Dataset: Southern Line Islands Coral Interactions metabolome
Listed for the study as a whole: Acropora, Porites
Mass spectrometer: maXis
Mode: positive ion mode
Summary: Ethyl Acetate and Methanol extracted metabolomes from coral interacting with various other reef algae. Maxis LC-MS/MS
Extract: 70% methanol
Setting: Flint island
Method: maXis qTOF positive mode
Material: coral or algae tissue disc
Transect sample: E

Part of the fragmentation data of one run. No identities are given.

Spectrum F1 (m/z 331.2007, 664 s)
97.0650:778|123.0430:741|123.1181:704|124.0407:759|140.1118:685|203.1631:556|213.1500:537|221.0889:833|238.7904:1000|273.1668:778|275.1673:944|296.1967:889|312.2025:778|329.1746:537

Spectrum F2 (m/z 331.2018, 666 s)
111.0393:516|125.0917:578|133.0954:625|139.0716:453|146.9374:281|177.0856:516|192.1157:469|204.1219:734|207.1130:672|209.9758:1000|233.0872:453|263.1238:422|329.1867:985

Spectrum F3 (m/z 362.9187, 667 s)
90.9799:190|122.0966:144|123.0431:202|158.9635:765|179.1081:141|226.9497:471|273.1480:147|279.9233:147|303.1195:153|343.2069:141|345.1529:196|360.2650:165|361.2245:664|361.2650:1000

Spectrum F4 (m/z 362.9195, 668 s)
153.0531:142|153.1491:142|158.9631:1000|178.0987:175|191.0659:145|226.9480:373|277.2195:148|317.1576:169|360.3649:213|361.1667:175|361.1955:388|361.2310:894|361.2658:826|361.3812:192

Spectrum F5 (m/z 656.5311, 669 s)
90.9894:627|108.0892:602|205.0783:602|236.1463:699|277.1864:819|283.9475:663|319.2310:591|395.2548:639|446.3469:989|447.3503:868|482.2627:639|547.3427:627|653.4836:989|654.5510:1000

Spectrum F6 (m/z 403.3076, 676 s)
123.0472:495|125.0179:441|167.0640:495|181.0844:1000|193.0795:473|247.1699:473|263.1992:452|328.1602:484|329.2644:602|337.1670:495|345.1687:462|360.2574:656|401.2095:753|401.2809:516

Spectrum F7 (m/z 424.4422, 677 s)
140.0909:630|153.1259:580|172.1721:741|204.0894:555|205.1115:630|234.2026:704|256.2587:555|280.2980:568|289.1082:568|290.1549:630|297.3048:543|309.1649:592|355.1941:617|422.2440:1000

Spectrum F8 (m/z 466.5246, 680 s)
134.9757:672|147.1232:829|163.0791:657|217.1542:672|221.0727:729|239.1254:829|278.1385:672|303.1722:657|337.1358:714|408.0595:743|463.3016:1000|464.3087:857|464.4784:872|464.9633:800

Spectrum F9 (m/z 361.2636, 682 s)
90.9780:370|109.0577:336|113.0575:412|123.1128:437|127.1178:387|158.9619:1000|207.0984:403|258.1620:387|276.1666:336|293.1688:361|294.1838:328|303.1958:328|355.0370:336|359.2089:353

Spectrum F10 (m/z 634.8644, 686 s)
106.9254:77|123.0821:83|125.1421:74|158.9651:141|165.0551:90|180.0989:160|226.9521:1000|361.2038:87|362.9244:173|363.7124:81|631.4761:75|631.5553:95|632.4901:155|633.1040:84

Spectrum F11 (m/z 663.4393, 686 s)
203.8151:383|223.1644:338|226.9507:656|297.1380:344|309.1593:318|377.2105:325|495.2773:747|551.3281:643|552.3236:513|607.3870:1000|609.3971:344|660.5933:377|661.4598:396|663.4333:636

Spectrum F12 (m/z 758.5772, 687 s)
226.9500:217|327.1544:122|353.8919:120|362.9251:132|420.8814:136|474.3747:139|520.5789:199|650.6588:136|754.6386:141|755.4565:127|755.5140:129|755.6187:162|756.5331:152|758.5864:1000
